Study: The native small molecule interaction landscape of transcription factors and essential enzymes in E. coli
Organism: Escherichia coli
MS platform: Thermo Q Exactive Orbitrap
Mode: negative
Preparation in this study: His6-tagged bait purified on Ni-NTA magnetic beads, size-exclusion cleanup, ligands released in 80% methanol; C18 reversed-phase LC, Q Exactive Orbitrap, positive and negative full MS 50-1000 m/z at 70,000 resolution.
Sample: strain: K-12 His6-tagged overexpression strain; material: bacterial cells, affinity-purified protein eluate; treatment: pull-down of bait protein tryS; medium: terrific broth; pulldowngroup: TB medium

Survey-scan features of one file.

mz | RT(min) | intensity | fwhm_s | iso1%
299.259 | 7.01 | 2.4e5 | 7 | -
355.285 | 7.01 | 1.5e5 | 6 | -
121.065 | 7.03 | 4.9e5 | 18 | 10
494.969 | 7.03 | 2.0e5 | 6 | -
156.894 | 7.05 | 5.3e5 | 104 | -
164.894 | 7.07 | 3.7e5 | 106 | -
158.892 | 7.07 | 3.4e5 | 107 | -
162.892 | 7.09 | 8.8e5 | 107 | -
161.893 | 7.09 | 3.8e5 | 106 | -
146.024 | 7.09 | 1.5e5 | 483 | -
160.892 | 7.11 | 6.2e5 | 107 | -
123.901 | 7.11 | 5.7e5 | 92 | -
118.926 | 7.11 | 3.4e5 | 77 | -
161.912 | 7.11 | 2.2e5 | 68 | -
125.899 | 7.11 | 2.1e5 | 41 | -
227.201 | 7.14 | 1.2e7 | 5 | 15
159.893 | 7.14 | 5.8e5 | 106 | -
114.933 | 7.14 | 2.6e5 | 76 | -
341.280 | 7.16 | 1.7e5 | 5 | -
184.983 | 7.18 | 1.3e6 | 6 | -
226.181 | 7.18 | 3.8e5 | 10 | -
361.205 | 7.22 | 2.0e5 | 4 | -
179.055 | 7.22 | 1.8e5 | 10 | -
212.074 | 7.24 | 3.7e5 | 446 | -
265.147 | 7.26 | 1.0e8 | 6 | 13
239.059 | 7.26 | 5.1e6 | 7 | 2
223.028 | 7.26 | 3.0e6 | 7 | 2
297.152 | 7.26 | 3.0e6 | 7 | 17
648.418 | 7.26 | 1.5e6 | 4 | 33
365.072 | 7.26 | 1.2e6 | 6 | 20
240.058 | 7.26 | 6.6e5 | 7 | 10
224.027 | 7.26 | 4.0e5 | 7 | -
553.284 | 7.26 | 3.1e5 | 5 | -
305.140 | 7.26 | 1.8e5 | 7 | -
253.217 | 7.28 | 2.9e5 | 6 | 20
594.962 | 7.28 | 2.3e5 | 5 | -
408.206 | 7.28 | 1.8e5 | 5 | -
241.217 | 7.30 | 4.0e6 | 7 | 16
180.841 | 7.32 | 2.4e5 | 51 | -
265.108 | 7.34 | 1.4e6 | 5 | 15
321.174 | 7.34 | 9.6e5 | 5 | -
216.853 | 7.34 | 5.9e5 | 99 | -
385.165 | 7.34 | 4.9e5 | 5 | 23
145.049 | 7.34 | 4.5e5 | 7 | -
431.170 | 7.34 | 4.4e5 | 5 | -
119.049 | 7.34 | 2.1e5 | 5 | -
485.090 | 7.34 | 1.7e5 | 5 | -
412.176 | 7.34 | 1.5e5 | 5 | -
194.905 | 7.36 | 9.9e5 | 14 | -
228.965 | 7.36 | 3.0e5 | 29 | -
279.232 | 7.36 | 2.7e5 | 7 | 18
165.073 | 7.36 | 2.6e5 | 28 | -
195.905 | 7.36 | 1.7e5 | 17 | -
311.168 | 7.38 | 6.5e6 | 7 | 19
271.227 | 7.38 | 2.4e5 | 6 | -
279.163 | 7.40 | 2.8e5 | 6 | -
381.337 | 7.42 | 1.7e5 | 7 | -
309.174 | 7.44 | 7.9e5 | 5 | -
125.899 | 7.44 | 2.3e5 | 13 | -
267.232 | 7.44 | 2.0e5 | 7 | -
255.232 | 7.46 | 9.3e7 | 5 | 17
301.238 | 7.46 | 2.2e5 | 5 | -
221.103 | 7.48 | 2.2e5 | 7 | -
149.060 | 7.48 | 1.9e5 | 484 | -
299.026 | 7.49 | 1.4e5 | 39 | -
353.200 | 7.51 | 4.0e5 | 5 | -
374.244 | 7.51 | 2.3e5 | 5 | -
196.983 | 7.53 | 5.6e6 | 6 | 5
218.985 | 7.53 | 1.8e6 | 7 | 4
156.012 | 7.53 | 1.3e6 | 6 | -
356.000 | 7.53 | 9.8e5 | 6 | -
402.006 | 7.53 | 6.0e5 | 6 | -
136.006 | 7.53 | 2.9e5 | 6 | -
325.184 | 7.55 | 3.4e7 | 7 | 20
281.248 | 7.55 | 6.4e6 | 5 | 21
293.179 | 7.55 | 3.0e6 | 6 | 14
385.178 | 7.55 | 9.6e5 | 5 | -
355.167 | 7.55 | 5.7e5 | 5 | -
183.010 | 7.55 | 2.8e5 | 8 | -
399.990 | 7.55 | 2.8e5 | 5 | -
768.491 | 7.55 | 1.8e5 | 6 | 51
269.248 | 7.57 | 3.1e6 | 8 | 17
425.109 | 7.57 | 5.3e5 | 7 | 24
397.226 | 7.57 | 2.0e5 | 5 | -
134.893 | 7.59 | 2.6e6 | 91 | -
279.123 | 7.59 | 1.0e6 | 5 | -
788.975 | 7.59 | 9.6e5 | 5 | -
136.890 | 7.59 | 8.0e5 | 44 | -
163.060 | 7.59 | 7.3e5 | 17 | -
133.065 | 7.59 | 3.4e5 | 5 | -
135.893 | 7.59 | 3.0e5 | 43 | -
299.259 | 7.59 | 2.9e5 | 5 | -
459.202 | 7.59 | 2.5e5 | 5 | -
178.843 | 7.59 | 2.4e5 | 62 | -
217.853 | 7.59 | 1.5e5 | 27 | -
193.071 | 7.61 | 3.4e5 | 7 | -
359.262 | 7.61 | 1.7e5 | 21 | -
485.278 | 7.63 | 5.7e5 | 5 | 20
529.304 | 7.65 | 5.7e5 | 5 | 24
573.331 | 7.65 | 3.9e5 | 5 | -
339.199 | 7.67 | 7.3e6 | 7 | 21
135.044 | 7.67 | 2.5e6 | 6 | 9
617.357 | 7.67 | 2.7e5 | 5 | -
347.243 | 7.69 | 8.3e5 | 6 | 21
389.254 | 7.69 | 5.3e5 | 33 | -
125.899 | 7.69 | 1.6e5 | 20 | -
307.195 | 7.71 | 3.9e5 | 5 | -
337.205 | 7.75 | 3.8e6 | 5 | 18
413.196 | 7.75 | 2.1e6 | 6 | 27
295.264 | 7.75 | 3.4e5 | 5 | -
459.202 | 7.75 | 2.3e5 | 8 | 30
267.091 | 7.77 | 3.3e6 | 6 | -
251.059 | 7.77 | 9.0e5 | 6 | -
268.090 | 7.77 | 4.1e5 | 5 | -
269.087 | 7.77 | 3.3e5 | 5 | -
473.282 | 7.81 | 4.5e5 | 5 | -
423.384 | 7.81 | 2.8e5 | 6 | -
417.249 | 7.81 | 1.7e5 | 25 | -
283.264 | 7.83 | 7.6e7 | 5 | 19
381.231 | 7.83 | 2.3e6 | 6 | 20
125.899 | 7.83 | 1.5e5 | 11 | -
165.040 | 7.87 | 1.3e6 | 7 | -
321.210 | 7.87 | 1.2e6 | 4 | -
239.059 | 7.87 | 7.8e5 | 7 | -
223.028 | 7.87 | 5.7e5 | 14 | -
313.078 | 7.89 | 1.0e6 | 6 | -
425.257 | 7.89 | 9.6e5 | 5 | -
314.077 | 7.89 | 2.4e5 | 5 | -
297.047 | 7.89 | 1.9e5 | 5 | -
117.018 | 7.89 | 1.5e5 | 462 | -
315.075 | 7.89 | 1.5e5 | 4 | -
351.220 | 7.91 | 1.7e5 | 5 | -
469.283 | 7.93 | 7.1e5 | 5 | 23
513.309 | 7.95 | 3.8e5 | 5 | -
564.343 | 7.95 | 3.7e5 | 5 | -
557.335 | 7.97 | 1.9e5 | 5 | -
346.177 | 7.97 | 1.6e5 | 5 | -
297.279 | 8.03 | 2.0e5 | 6 | -
365.236 | 8.05 | 4.8e5 | 5 | -
409.262 | 8.11 | 2.9e5 | 6 | -
235.170 | 8.17 | 1.5e5 | 7 | -
311.295 | 8.21 | 1.7e6 | 5 | 22
295.122 | 8.21 | 6.7e5 | 5 | -
375.275 | 8.23 | 4.3e5 | 6 | -
385.259 | 8.23 | 2.0e5 | 37 | -
389.218 | 8.23 | 1.7e5 | 41 | -
207.138 | 8.23 | 1.5e5 | 27 | -
364.270 | 8.25 | 3.7e5 | 11 | 24
465.430 | 8.25 | 2.9e5 | 8 | 33
341.109 | 8.29 | 3.3e5 | 5 | -
331.294 | 8.31 | 3.0e5 | 49 | -
193.071 | 8.33 | 2.8e6 | 5 | -
267.091 | 8.33 | 2.4e6 | 6 | -
165.040 | 8.33 | 2.1e6 | 6 | -
251.059 | 8.33 | 6.3e5 | 6 | -
149.008 | 8.33 | 5.6e5 | 7 | -
268.090 | 8.33 | 2.8e5 | 6 | -
269.087 | 8.33 | 2.6e5 | 5 | -
194.071 | 8.33 | 2.6e5 | 5 | -
166.039 | 8.33 | 2.1e5 | 6 | -
177.040 | 8.33 | 1.6e5 | 5 | -
329.288 | 8.39 | 1.4e7 | 50 | 20
327.308 | 8.39 | 1.2e7 | 29 | 21
205.159 | 8.39 | 6.2e6 | 6 | 14
985.601 | 8.39 | 9.9e5 | 6 | 54
1029.628 | 8.39 | 8.0e5 | 6 | 55
1073.653 | 8.39 | 6.7e5 | 6 | 57
1117.680 | 8.39 | 4.5e5 | 6 | 62
765.470 | 8.39 | 3.9e5 | 5 | 55
1161.706 | 8.39 | 3.3e5 | 5 | 63
941.575 | 8.41 | 1.1e6 | 6 | 54
897.549 | 8.41 | 1.0e6 | 6 | 53
853.523 | 8.41 | 8.9e5 | 6 | 52
809.497 | 8.41 | 6.8e5 | 6 | 50
297.047 | 8.41 | 4.0e5 | 6 | -
357.283 | 8.41 | 3.6e5 | 27 | 15
301.165 | 8.43 | 1.6e5 | 8 | -
401.327 | 8.43 | 1.5e5 | 48 | -
336.327 | 8.45 | 1.5e5 | 9 | -
955.591 | 8.47 | 1.9e5 | 5 | -
867.538 | 8.47 | 1.6e5 | 5 | -
911.564 | 8.47 | 1.4e5 | 5 | -
388.278 | 8.51 | 5.3e5 | 34 | -
345.283 | 8.51 | 3.2e5 | 34 | -
659.401 | 8.52 | 1.5e5 | 5 | -
219.175 | 8.54 | 1.0e6 | 9 | 16
405.286 | 8.58 | 3.6e7 | 38 | 27
331.267 | 8.58 | 6.2e6 | 34 | 18
387.275 | 8.58 | 2.0e6 | 35 | -
403.306 | 8.58 | 1.9e6 | 46 | 27
407.265 | 8.58 | 1.6e6 | 38 | 26
168.998 | 8.58 | 1.3e6 | 66 | -
465.252 | 8.58 | 1.0e6 | 52 | -
403.270 | 8.58 | 9.1e5 | 37 | 32
150.988 | 8.58 | 8.8e5 | 62 | -
329.251 | 8.58 | 7.9e5 | 47 | 18
172.957 | 8.58 | 7.7e5 | 92 | -
688.492 | 8.58 | 7.0e5 | 23 | 43
154.946 | 8.58 | 6.2e5 | 38 | -
391.234 | 8.58 | 5.2e5 | 42 | -
